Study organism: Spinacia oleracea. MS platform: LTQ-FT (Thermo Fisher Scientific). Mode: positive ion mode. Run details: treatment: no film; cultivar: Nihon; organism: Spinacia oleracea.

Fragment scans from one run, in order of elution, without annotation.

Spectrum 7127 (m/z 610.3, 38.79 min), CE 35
174.2,3.1 195.1,18.4 236.1,10.0
336.2,2.6 365.2,14.6 366.2,5.1
368.2,10.9 397.2,100.0 398.2,23.3
436.1,14.3 448.1,96.5 449.2,22.6
577.2,25.8 578.2,8.6

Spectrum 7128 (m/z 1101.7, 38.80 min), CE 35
339.2,5.7 391.2,5.4 485.3,15.5
486.3,7.4 607.2,10.6 632.3,4.6
647.2,26.7 665.2,100.0 745.3,3.9
891.3,6.4 892.3,6.9 970.4,5.1
1043.3,18.5 1083.4,27.6

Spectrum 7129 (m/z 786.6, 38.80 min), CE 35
443.1,7.5 475.9,7.2 485.2,8.1
502.3,100.0 506.3,52.3 519.2,6.0
520.3,19.3 524.2,60.7 530.2,16.1
601.5,6.8 603.5,10.0 606.0,5.4
729.2,5.3 769.4,5.4

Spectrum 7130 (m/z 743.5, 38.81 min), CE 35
315.4,5.7 335.4,5.9 448.0,5.8
571.5,100.0 607.5,34.0 608.3,23.7
655.9,67.0 656.7,6.0 684.3,37.3
684.9,7.8 693.5,40.8 722.3,12.9
725.2,8.3 728.0,20.9

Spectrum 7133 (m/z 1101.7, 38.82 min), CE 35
339.1,7.0 391.4,3.6 485.3,18.1
486.2,9.1 504.2,5.4 607.2,10.0
632.4,4.0 647.3,27.3 665.2,100.0
745.2,4.1 891.4,4.4 892.4,5.4
1043.3,16.5 1083.5,26.9

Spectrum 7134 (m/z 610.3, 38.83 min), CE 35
195.1,17.9 224.2,3.3 236.2,8.6
365.2,12.0 366.2,4.9 368.1,11.7
397.2,96.0 398.2,25.0 434.2,3.1
436.1,14.3 448.2,100.0 449.2,22.4
577.2,21.2 578.2,8.4

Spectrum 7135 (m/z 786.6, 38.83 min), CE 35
351.0,5.4 485.1,17.5 502.4,100.0
506.4,91.5 524.4,83.2 530.1,7.7
603.3,12.4 604.0,6.1 606.2,7.3
608.2,26.4 613.8,16.7 645.6,31.5
736.8,9.1 768.2,16.6

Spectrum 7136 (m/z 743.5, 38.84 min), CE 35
313.6,4.7 335.1,11.9 571.5,100.0
607.3,21.2 608.2,17.9 640.9,12.5
646.7,11.1 656.1,36.3 657.5,11.5
680.6,7.1 693.5,40.6 694.1,9.2
707.6,8.3 724.9,16.4

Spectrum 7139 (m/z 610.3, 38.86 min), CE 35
174.2,3.3 195.2,18.5 224.3,3.3
236.2,9.1 365.2,14.9 366.2,5.2
368.2,11.1 397.1,96.3 398.2,24.9
436.0,12.1 448.2,100.0 449.2,22.6
577.2,23.6 578.3,7.9

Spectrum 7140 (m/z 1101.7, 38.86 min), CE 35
339.1,8.7 485.3,18.5 486.3,8.1
504.2,5.1 607.3,14.2 632.2,4.8
647.3,27.5 665.2,100.0 833.9,4.0
891.4,5.0 892.4,5.3 970.4,4.4
1043.4,15.6 1083.5,26.5

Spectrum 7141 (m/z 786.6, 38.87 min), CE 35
454.0,11.6 502.4,100.0 504.5,3.9
506.3,28.8 523.9,5.5 524.5,17.7
530.7,10.4 576.2,4.7 601.6,6.2
603.5,16.5 613.4,10.8 645.5,26.4
767.2,5.8 768.6,4.8

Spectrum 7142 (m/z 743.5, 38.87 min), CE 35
447.9,9.5 571.4,100.0 607.2,42.7
608.3,15.6 610.5,10.4 646.4,12.8
655.8,52.5 665.8,12.0 680.2,13.9
684.1,8.5 687.6,12.1 693.3,42.6
694.2,14.7 724.9,8.7

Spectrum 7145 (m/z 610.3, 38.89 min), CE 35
195.2,17.5 224.2,3.0 236.2,9.9
365.2,13.3 366.3,4.9 368.2,10.6
397.3,99.6 398.3,20.7 434.2,3.3
436.2,12.3 448.2,100.0 449.3,20.5
577.2,21.2 578.3,8.9

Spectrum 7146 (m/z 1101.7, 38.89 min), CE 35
339.1,6.4 485.2,18.2 486.2,10.8
504.2,5.8 514.2,3.9 598.3,3.7
607.4,11.0 647.2,24.2 665.2,100.0
891.2,4.7 892.2,7.5 970.5,3.8
1043.3,19.7 1083.5,24.7

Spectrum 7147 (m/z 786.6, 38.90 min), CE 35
433.4,11.2 502.3,68.3 503.4,9.9
505.7,12.6 506.6,40.8 520.5,5.2
524.4,100.0 585.3,6.8 601.6,17.2
603.4,17.1 623.3,7.0 645.3,7.4
736.7,18.8 754.4,14.3

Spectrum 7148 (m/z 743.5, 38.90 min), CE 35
571.4,100.0 591.3,8.2 607.4,27.6
608.3,6.9 609.4,11.4 646.4,11.4
655.8,49.2 656.4,22.6 678.7,7.1
681.1,8.5 684.7,10.6 693.4,48.5
694.1,16.5 725.3,9.0

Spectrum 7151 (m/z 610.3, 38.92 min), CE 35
195.1,17.4 236.1,9.3 365.2,13.4
366.2,5.1 368.1,12.2 397.2,100.0
398.3,23.9 434.2,3.6 436.1,14.0
448.2,98.3 449.2,25.5 577.2,19.7
578.2,9.7 592.3,3.5

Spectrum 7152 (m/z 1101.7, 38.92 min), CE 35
339.2,6.0 391.3,4.5 485.3,16.2
486.2,9.8 504.3,5.7 514.3,4.3
607.3,15.9 632.3,4.2 647.3,23.6
665.2,100.0 891.5,7.5 892.3,4.4
1043.3,19.7 1083.6,24.6

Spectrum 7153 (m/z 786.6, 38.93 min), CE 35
502.4,100.0 504.3,8.1 506.5,33.4
520.1,8.7 524.4,30.1 577.4,10.5
603.6,30.2 744.5,6.9 767.2,15.5

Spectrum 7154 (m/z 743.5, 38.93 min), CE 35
311.2,8.5 571.4,100.0 601.8,14.6
607.1,57.4 608.3,26.3 609.2,9.7
610.5,10.1 646.4,54.6 655.8,61.6
666.7,8.2 693.2,35.3 694.1,51.9
725.0,9.0 727.6,9.8

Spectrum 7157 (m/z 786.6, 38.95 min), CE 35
476.3,7.8 496.7,12.6 502.4,100.0
506.2,37.4 520.3,12.9 524.3,59.4
587.2,12.6 603.4,8.7 613.4,14.1
645.4,15.6 661.6,10.5 703.7,8.6
740.7,15.4 768.2,6.2

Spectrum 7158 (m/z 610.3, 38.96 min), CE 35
195.1,18.4 236.1,8.2 365.2,12.6
366.2,5.2 368.1,10.4 397.2,97.4
398.2,25.3 434.2,3.5 436.2,12.8
448.1,100.0 449.2,24.5 577.2,23.9
578.4,8.9 592.2,3.5

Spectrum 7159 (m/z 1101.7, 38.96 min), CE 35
339.2,8.5 372.3,3.7 485.2,15.0
486.2,6.6 504.3,6.3 514.2,4.7
607.3,11.2 647.3,32.3 665.1,100.0
834.3,3.0 891.2,3.3 892.3,7.6
1043.3,19.5 1083.5,22.1

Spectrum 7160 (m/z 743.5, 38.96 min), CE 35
335.2,8.7 571.5,100.0 607.3,24.7
608.6,4.4 646.2,11.9 646.9,14.5
655.7,48.4 658.1,9.5 680.0,6.0
684.2,15.7 693.5,47.5 694.1,12.0
725.1,6.1 728.0,19.5

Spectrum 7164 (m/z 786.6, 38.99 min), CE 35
319.2,9.8 392.3,6.1 502.3,100.0
506.4,57.4 520.1,19.8 524.2,48.1
601.6,5.8 603.6,7.9 644.9,12.2
645.6,7.8 671.5,24.4 728.7,5.7
754.2,14.5 768.5,11.4

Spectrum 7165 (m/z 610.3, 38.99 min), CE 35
174.2,3.6 195.2,16.4 224.2,2.9
236.3,9.6 365.2,14.1 366.2,5.1
368.2,11.5 397.2,100.0 398.2,21.8
436.2,12.1 448.2,99.1 449.2,22.2
577.2,24.0 578.2,8.2

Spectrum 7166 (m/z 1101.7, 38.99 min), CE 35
339.2,7.3 391.3,3.5 485.2,17.3
486.3,9.3 504.3,4.9 514.2,4.2
607.3,12.3 647.2,23.7 665.2,100.0
891.4,5.6 892.4,5.7 988.4,4.5
1043.3,20.8 1083.5,31.0

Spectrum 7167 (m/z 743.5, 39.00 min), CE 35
317.2,9.0 471.1,8.4 571.4,100.0
607.3,29.8 608.2,9.4 609.3,7.6
646.5,6.6 656.1,28.0 684.4,9.3
688.1,11.1 693.4,21.5 694.1,16.1
722.0,6.9 728.6,6.0

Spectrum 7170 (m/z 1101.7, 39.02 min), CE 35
339.3,4.9 485.2,16.1 486.1,7.3
504.2,5.6 514.2,4.3 607.3,12.3
632.2,4.1 647.3,26.1 665.2,100.0
745.2,3.8 859.4,3.9 892.3,6.0
1043.4,21.6 1083.5,22.2

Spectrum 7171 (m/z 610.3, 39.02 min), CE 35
174.1,3.5 195.1,15.4 236.2,9.6
365.2,13.7 366.2,6.2 368.2,11.4
397.2,89.5 398.2,28.1 436.1,10.9
448.2,100.0 449.2,30.8 577.2,22.0
578.3,12.1 591.3,4.1

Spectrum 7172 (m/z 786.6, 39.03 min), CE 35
303.3,11.0 388.2,14.7 457.6,8.4
502.4,100.0 506.3,72.0 524.3,44.2
603.3,8.1 613.3,45.3 644.7,23.7
645.5,65.7 674.7,10.4 725.5,12.5
745.5,9.7 754.2,15.0

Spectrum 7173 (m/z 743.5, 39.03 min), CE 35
479.2,6.2 571.4,100.0 574.1,8.2
607.3,70.4 608.3,17.2 618.5,6.6
623.4,11.5 646.4,7.7 655.9,54.0
680.1,7.2 684.5,16.4 693.5,66.4
696.4,10.1 717.4,7.2

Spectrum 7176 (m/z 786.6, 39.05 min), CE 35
447.7,9.6 496.3,18.1 502.3,71.3
506.3,65.8 520.2,10.2 524.2,100.0
524.9,9.3 559.4,11.9 575.7,28.5
603.6,10.2 613.3,17.9 645.3,78.7
730.5,10.2 754.1,9.6

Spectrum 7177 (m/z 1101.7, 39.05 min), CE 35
339.2,7.4 391.3,3.2 485.3,18.4
486.3,10.2 504.2,5.7 514.1,4.2
536.2,3.1 607.2,10.8 647.3,27.6
665.2,100.0 891.5,4.7 892.4,3.1
1043.3,17.3 1083.5,23.4

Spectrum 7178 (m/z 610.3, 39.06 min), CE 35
195.1,16.7 236.2,8.3 365.3,15.0
366.3,4.7 368.2,11.3 397.2,100.0
398.2,25.1 434.2,3.5 436.1,14.9
448.2,99.0 449.3,23.7 577.2,22.7
578.2,10.3 592.2,3.4

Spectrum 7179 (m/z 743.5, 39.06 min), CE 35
335.5,11.9 571.4,100.0 607.3,27.3
608.2,12.7 645.1,7.8 646.9,7.0
655.6,41.2 656.4,30.7 679.7,10.0
683.9,23.2 693.4,32.4 722.3,9.5
725.2,16.8 727.8,16.0

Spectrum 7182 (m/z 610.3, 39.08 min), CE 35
174.2,3.5 195.1,18.8 236.2,10.2
365.2,14.2 366.2,6.2 368.2,11.0
397.2,97.1 398.2,23.7 436.2,11.8
448.1,100.0 449.2,22.5 577.2,22.7
578.3,9.1 592.2,3.3

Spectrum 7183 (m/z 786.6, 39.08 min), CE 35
345.1,14.0 478.4,25.4 483.5,11.3
502.4,100.0 506.4,44.6 524.4,17.8
530.7,12.6 601.2,18.8 601.8,8.6
603.4,13.5 613.4,12.4 645.3,31.5
736.5,8.8 754.4,14.6

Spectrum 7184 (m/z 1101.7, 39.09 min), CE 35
339.1,7.3 485.3,12.7 486.3,7.6
504.2,4.6 607.3,10.4 632.4,4.5
647.2,23.2 665.2,100.0 834.2,3.0
891.3,3.7 892.4,4.4 988.6,3.4
1043.4,22.1 1083.4,22.4

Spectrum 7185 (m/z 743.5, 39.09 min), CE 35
311.2,9.6 317.4,14.8 571.3,100.0
587.7,5.3 602.4,6.7 607.2,27.6
608.3,15.2 609.3,6.8 655.8,19.3
656.6,7.7 680.6,7.6 684.3,19.2
693.4,58.4 725.2,15.4

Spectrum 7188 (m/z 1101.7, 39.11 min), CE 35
339.2,5.9 391.2,3.9 485.2,15.2
486.3,8.1 504.3,5.5 607.3,10.3
647.2,25.3 665.2,100.0 834.3,4.0
892.3,7.1 970.3,4.0 988.5,4.8
1043.3,19.4 1083.5,22.5

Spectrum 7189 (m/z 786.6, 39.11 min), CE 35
277.2,28.3 443.1,16.6 454.6,13.9
502.3,37.0 506.2,90.7 520.1,8.9
524.2,100.0 603.6,13.0 613.1,13.3
645.1,96.9 715.8,23.3 722.2,18.9
754.4,19.5 768.3,10.7

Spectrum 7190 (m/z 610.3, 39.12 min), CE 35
174.2,3.2 195.1,17.8 236.1,7.9
365.3,13.9 366.3,4.0 368.2,11.3
397.2,98.3 398.3,22.5 436.1,14.6
448.2,100.0 449.2,20.5 577.2,23.0
578.3,7.8 592.1,3.7

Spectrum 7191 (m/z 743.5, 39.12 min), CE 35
335.2,12.0 571.4,100.0 607.2,65.6
608.3,21.6 613.1,11.9 646.5,14.5
655.8,54.6 656.9,11.3 679.1,15.7
682.7,10.8 684.0,9.0 693.4,56.6
722.5,9.5 725.6,9.2

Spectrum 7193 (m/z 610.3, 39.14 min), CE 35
195.1,17.4 224.1,3.2 236.2,9.1
365.3,13.5 366.2,5.4 368.2,11.7
397.2,98.1 398.2,22.2 436.1,12.4
448.2,100.0 449.2,22.6 577.2,22.0
578.2,7.8 592.2,3.0

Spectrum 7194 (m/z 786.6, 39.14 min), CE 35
277.3,5.4 359.3,7.3 502.4,88.3
506.3,61.0 520.1,11.9 523.9,10.8
524.6,6.9 525.3,8.5 530.8,7.7
613.5,31.5 645.5,100.0 673.4,5.4
754.2,21.4 763.9,23.9

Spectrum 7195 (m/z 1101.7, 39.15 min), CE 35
391.3,4.9 485.2,17.7 486.2,8.8
504.3,7.3 514.2,3.5 598.2,3.5
607.2,8.8 632.2,4.8 647.3,27.2
665.3,100.0 891.3,4.0 892.2,9.5
1043.5,15.9 1083.5,20.1

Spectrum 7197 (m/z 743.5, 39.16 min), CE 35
335.5,9.4 571.3,100.0 602.2,10.9
607.3,38.1 608.3,14.3 655.6,23.8
656.6,9.5 665.9,6.9 680.0,10.1
693.3,33.9 694.1,21.3 707.5,8.4
725.1,12.0 727.8,6.8

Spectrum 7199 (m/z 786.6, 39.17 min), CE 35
221.0,12.0 388.4,12.0 502.3,100.0
506.5,44.2 524.0,63.4 524.7,16.3
525.7,10.7 558.5,46.0 603.4,16.6
613.3,56.7 645.1,71.4 736.8,19.2
738.0,36.2 753.9,11.7

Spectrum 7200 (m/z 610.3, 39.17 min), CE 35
174.1,3.4 195.1,16.8 236.1,9.2
365.2,13.3 366.2,5.0 368.2,10.4
397.2,90.7 398.2,26.6 434.1,3.2
436.1,13.4 448.1,100.0 449.2,24.6
577.2,22.9 578.3,9.5

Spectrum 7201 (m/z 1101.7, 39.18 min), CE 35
339.2,7.8 485.3,14.9 486.2,7.5
504.4,3.9 598.4,4.0 607.2,10.4
647.2,23.1 665.2,100.0 891.2,5.8
892.3,7.7 970.5,3.2 988.5,3.7
1043.4,16.5 1083.6,23.1

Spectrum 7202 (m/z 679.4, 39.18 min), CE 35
263.2,89.8 330.3,41.6 392.8,40.3
396.2,68.9 424.1,35.2 503.5,71.3
526.0,48.4 538.1,68.2 566.3,100.0
607.3,37.1 636.5,46.1 647.2,68.8
652.3,96.3 661.6,64.5

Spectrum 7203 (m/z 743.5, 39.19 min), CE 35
311.2,6.9 335.5,10.3 448.3,8.9
487.6,5.9 571.5,100.0 606.8,22.5
607.4,43.8 646.8,11.8 655.7,40.9
666.0,18.2 670.8,5.0 680.0,7.3
684.6,27.1 693.4,74.5

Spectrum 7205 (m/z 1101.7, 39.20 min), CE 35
339.2,5.7 391.2,3.9 485.2,17.3
486.1,10.5 504.1,4.5 607.2,10.9
647.2,30.4 665.2,100.0 745.3,3.5
891.1,5.5 892.2,5.2 988.4,5.3
1043.3,20.9 1083.5,24.0

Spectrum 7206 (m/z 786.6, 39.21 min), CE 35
334.4,9.6 474.5,9.9 478.4,18.5
502.4,72.1 506.4,45.3 520.2,13.0
522.1,10.5 524.4,100.0 603.5,22.5
613.4,59.5 645.5,61.7 697.6,9.9
735.5,8.2 753.7,21.5

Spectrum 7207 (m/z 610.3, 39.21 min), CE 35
174.2,4.3 192.2,2.6 195.2,17.6
236.1,9.3 365.2,13.5 366.3,5.6
368.1,11.4 397.2,90.7 398.3,23.2
436.2,12.0 448.2,100.0 449.2,22.2
577.2,21.2 578.3,8.8

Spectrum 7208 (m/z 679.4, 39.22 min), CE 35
212.2,29.2 257.2,39.4 272.4,30.8
503.6,66.5 522.3,52.3 587.4,26.8
596.7,35.1 631.2,27.9 635.4,31.2
646.5,53.7 647.4,30.6 652.3,100.0
660.5,29.2 661.5,64.2

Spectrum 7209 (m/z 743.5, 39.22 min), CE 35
335.1,12.7 483.0,11.7 571.4,100.0
607.1,57.8 608.4,29.7 647.2,24.9
655.9,39.9 679.4,18.1 680.4,25.2
684.6,14.7 693.2,41.5 693.8,50.6
726.7,11.9 728.1,24.5

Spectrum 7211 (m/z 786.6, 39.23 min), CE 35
277.2,8.6 433.2,7.0 447.0,12.1
460.1,12.2 502.2,88.3 506.6,29.0
524.3,48.6 603.7,27.3 613.3,24.6
645.3,100.0 736.5,7.9 754.0,25.9
768.5,7.0 769.1,18.6

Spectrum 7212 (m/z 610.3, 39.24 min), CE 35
195.1,16.8 236.2,8.0 365.2,12.8
366.2,4.9 368.2,12.2 397.2,100.0
398.3,26.3 413.3,3.1 436.2,11.2
437.2,3.1 448.1,99.8 449.2,23.8
577.2,21.9 578.3,10.6

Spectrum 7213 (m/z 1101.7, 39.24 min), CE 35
339.3,6.8 485.3,14.5 486.2,8.9
504.2,5.8 536.3,3.5 607.3,9.1
647.3,25.1 665.2,100.0 891.2,3.3
892.2,5.8 970.6,3.9 988.3,3.9
1043.3,17.5 1083.5,23.2

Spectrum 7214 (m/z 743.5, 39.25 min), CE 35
317.4,8.6 571.5,100.0 602.5,5.0
606.2,4.8 607.3,19.9 608.3,6.5
646.5,12.6 647.4,4.3 655.7,21.6
656.8,4.5 666.4,9.8 672.3,6.8
685.1,7.0 693.6,30.8

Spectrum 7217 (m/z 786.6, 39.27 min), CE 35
322.2,20.5 455.2,11.4 496.6,7.7
502.4,74.3 506.4,60.8 524.3,58.2
525.0,12.7 598.2,8.6 603.2,19.5
613.2,38.2 644.3,8.9 645.4,100.0
754.4,32.3 756.0,11.9

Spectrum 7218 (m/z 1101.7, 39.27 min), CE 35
339.1,5.8 485.3,17.1 486.4,11.0
504.2,4.7 514.2,4.7 598.3,4.0
607.2,11.1 647.4,25.3 665.2,100.0
891.3,7.5 892.4,6.6 970.3,3.8
1043.3,17.2 1083.5,24.6

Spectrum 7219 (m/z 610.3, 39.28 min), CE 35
174.2,3.4 195.1,19.8 236.2,9.9
365.2,15.8 366.2,4.3 368.2,11.9
397.2,95.9 398.3,23.7 436.1,13.0
448.1,100.0 449.2,25.1 577.2,22.4
578.3,8.1 592.2,4.4

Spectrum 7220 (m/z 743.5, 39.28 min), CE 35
311.4,7.0 448.2,5.2 571.4,100.0
602.4,4.7 607.2,32.5 608.4,4.7
646.3,4.5 655.9,33.6 656.7,10.7
680.7,5.6 684.4,10.7 693.6,34.3
725.2,8.3 728.4,7.0

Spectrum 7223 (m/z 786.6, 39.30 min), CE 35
241.2,2.6 350.2,4.2 502.4,45.5
506.5,17.6 513.9,3.7 520.4,15.0
524.4,39.5 601.5,3.4 603.5,5.6
613.2,27.8 645.2,100.0 648.8,4.3
688.8,4.3 727.4,10.2

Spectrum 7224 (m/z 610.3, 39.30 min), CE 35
174.2,4.2 195.1,18.3 236.2,10.2
365.2,16.0 366.3,6.0 368.2,13.2
397.2,100.0 398.3,26.2 436.1,13.9
448.1,97.6 449.2,24.6 577.1,24.5
578.2,9.8 592.2,3.4

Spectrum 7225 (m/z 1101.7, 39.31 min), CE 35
339.3,6.6 391.2,3.9 485.2,16.8
486.2,8.9 504.3,3.8 514.2,4.2
607.2,10.7 647.3,25.9 665.2,100.0
891.3,5.2 892.3,7.0 970.4,3.9
1043.4,16.2 1083.5,26.3

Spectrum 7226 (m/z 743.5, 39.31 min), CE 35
315.5,7.5 571.4,100.0 607.4,21.9
608.3,8.2 626.1,8.9 641.8,9.5
646.6,22.6 647.5,11.2 655.9,25.2
684.2,21.2 693.6,83.2 712.0,12.9
725.1,17.5 728.1,19.2

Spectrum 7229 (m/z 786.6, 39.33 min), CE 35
277.0,2.4 394.5,11.1 502.4,100.0
504.2,3.8 506.5,25.0 524.3,28.9
601.6,3.6 603.7,2.4 610.5,3.0
613.2,40.5 624.3,3.5 645.4,84.7
680.5,4.0 753.9,16.0

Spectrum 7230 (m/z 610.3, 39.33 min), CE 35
174.1,3.8 195.1,18.7 224.2,3.7
236.1,9.4 365.2,12.7 366.2,5.5
368.2,14.3 397.2,100.0 398.3,30.6
436.1,14.3 448.1,97.5 449.3,27.0
577.2,21.4 578.2,10.7

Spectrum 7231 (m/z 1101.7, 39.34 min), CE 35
339.2,5.8 391.2,3.9 485.2,16.4
486.3,9.7 504.2,5.8 536.2,3.9
607.2,12.1 647.2,26.1 665.3,100.0
891.3,5.2 892.2,4.7 988.4,4.7
1043.4,17.8 1083.4,25.3

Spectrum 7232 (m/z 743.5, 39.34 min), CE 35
311.3,11.4 317.1,6.1 335.3,4.8
456.5,6.7 571.3,100.0 607.3,16.7
608.3,4.6 609.3,6.6 655.9,37.5
656.7,5.8 684.3,7.1 693.5,48.6
725.1,5.1 727.7,7.1

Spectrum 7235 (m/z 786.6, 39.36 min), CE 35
277.4,11.4 328.4,7.9 441.2,5.9
502.4,49.9 506.4,29.2 524.4,96.1
553.2,9.5 603.4,12.6 613.4,21.0
645.2,100.0 735.8,14.0 750.6,7.0
767.8,8.7 768.8,15.0

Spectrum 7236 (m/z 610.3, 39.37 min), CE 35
195.2,18.3 236.1,10.4 365.2,14.3
366.2,4.4 368.2,9.2 397.2,98.2
398.3,23.7 436.1,14.6 437.1,3.5
448.1,100.0 449.1,26.1 577.2,20.8
578.2,8.4 592.3,3.5

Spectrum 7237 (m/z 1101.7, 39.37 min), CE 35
339.2,6.2 485.3,13.4 486.2,9.0
504.2,6.1 514.3,5.5 607.3,7.7
632.3,3.6 647.3,24.9 665.3,100.0
859.4,3.3 891.4,7.1 892.3,4.1
1043.4,16.3 1083.5,22.5

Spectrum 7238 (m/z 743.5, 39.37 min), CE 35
315.3,10.5 497.4,10.3 571.4,100.0
607.2,56.7 608.2,23.9 645.2,11.4
655.2,14.2 656.0,82.7 672.1,18.4
679.9,10.9 684.4,24.4 693.5,72.4
715.0,11.1 725.0,20.7

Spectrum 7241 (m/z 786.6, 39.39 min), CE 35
277.5,5.2 295.1,4.9 331.5,9.3
455.4,7.7 496.4,3.8 502.3,59.3
506.5,17.0 520.3,5.4 524.3,21.1
603.5,7.7 606.6,2.8 613.3,23.9
645.4,100.0 754.3,18.6

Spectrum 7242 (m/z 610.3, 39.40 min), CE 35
174.1,3.6 195.1,17.9 236.2,8.6
365.2,13.8 366.3,5.2 368.1,8.4
397.2,100.0 398.2,25.1 434.2,2.9
436.1,13.4 448.1,97.8 449.2,24.7
577.3,20.2 578.3,10.9

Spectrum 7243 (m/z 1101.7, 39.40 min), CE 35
339.2,4.8 485.2,17.3 486.2,6.5
504.3,4.8 514.3,5.4 607.2,10.2
647.3,25.3 664.6,4.1 665.3,100.0
891.4,6.1 892.4,5.8 988.2,4.2
1043.4,17.3 1083.5,24.4

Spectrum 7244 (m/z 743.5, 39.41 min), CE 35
335.3,10.2 448.2,9.4 449.6,9.2
571.4,100.0 605.9,19.5 607.3,40.5
608.2,25.7 656.0,63.0 656.7,18.1
680.5,12.1 693.4,58.4 694.1,9.7
725.2,19.5 731.3,10.2

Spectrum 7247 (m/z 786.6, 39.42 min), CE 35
249.4,2.4 277.3,5.6 502.2,40.4
506.5,25.2 524.3,42.6 529.9,2.3
611.0,3.9 613.3,20.8 645.3,100.0
645.9,2.8 731.1,5.9 742.3,6.4
754.1,48.4 768.1,2.1

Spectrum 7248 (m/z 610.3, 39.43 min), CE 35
195.2,16.7 236.1,8.9 365.2,13.3
366.3,4.4 368.2,8.8 397.2,94.3
398.3,23.8 434.1,3.3 436.2,11.4
448.2,100.0 449.3,21.5 577.2,21.1
578.2,8.2 592.4,3.6

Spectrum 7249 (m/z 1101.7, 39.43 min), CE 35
339.2,6.5 485.3,15.6 486.3,7.9
514.3,3.9 607.2,9.4 632.4,4.0
647.2,31.5 665.2,100.0 891.3,5.4
892.3,5.1 970.3,4.3 988.3,4.9
1043.4,15.8 1083.4,23.0

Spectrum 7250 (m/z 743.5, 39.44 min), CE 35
261.2,7.0 335.4,5.3 571.4,100.0
607.2,50.0 608.4,22.2 609.5,7.3
646.8,18.3 656.3,35.5 679.9,11.5
682.9,5.7 684.8,9.8 693.5,61.0
694.6,11.7 727.8,7.7

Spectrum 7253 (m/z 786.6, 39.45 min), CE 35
276.7,2.6 502.4,20.5 506.3,7.1
520.5,3.2 524.5,35.3 601.6,4.8
603.7,5.6 612.7,13.0 613.4,22.4
645.3,100.0 656.7,1.9 688.5,2.7
722.4,4.4 754.4,10.6

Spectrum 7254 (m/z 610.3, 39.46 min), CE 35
174.2,3.2 195.1,16.8 224.2,3.0
236.1,9.8 365.2,12.9 366.2,5.6
368.2,12.1 397.2,99.6 398.2,24.8
436.1,13.9 448.2,100.0 449.2,23.1
577.2,25.1 578.2,7.6

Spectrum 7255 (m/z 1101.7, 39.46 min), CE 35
339.3,7.0 391.3,3.8 485.2,14.5
486.2,9.3 504.2,4.5 514.1,4.3
607.3,13.2 632.3,4.6 647.1,29.8
665.2,100.0 891.3,5.0 892.4,6.4
1043.3,21.4 1083.7,11.5

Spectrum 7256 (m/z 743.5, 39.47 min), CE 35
310.9,8.3 317.4,8.8 448.2,7.6
571.3,100.0 602.4,7.6 607.3,20.3
608.3,17.2 646.6,25.1 655.8,17.7
684.1,6.5 693.5,70.2 694.3,14.1
718.0,9.9 725.2,19.4

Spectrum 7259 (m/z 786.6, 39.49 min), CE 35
277.3,9.4 370.6,4.8 406.1,1.8
475.3,3.1 489.1,9.2 502.4,23.8
506.2,20.3 520.1,2.0 524.4,10.2
613.4,61.4 645.3,100.0 645.9,2.2
740.3,3.9 754.1,16.0
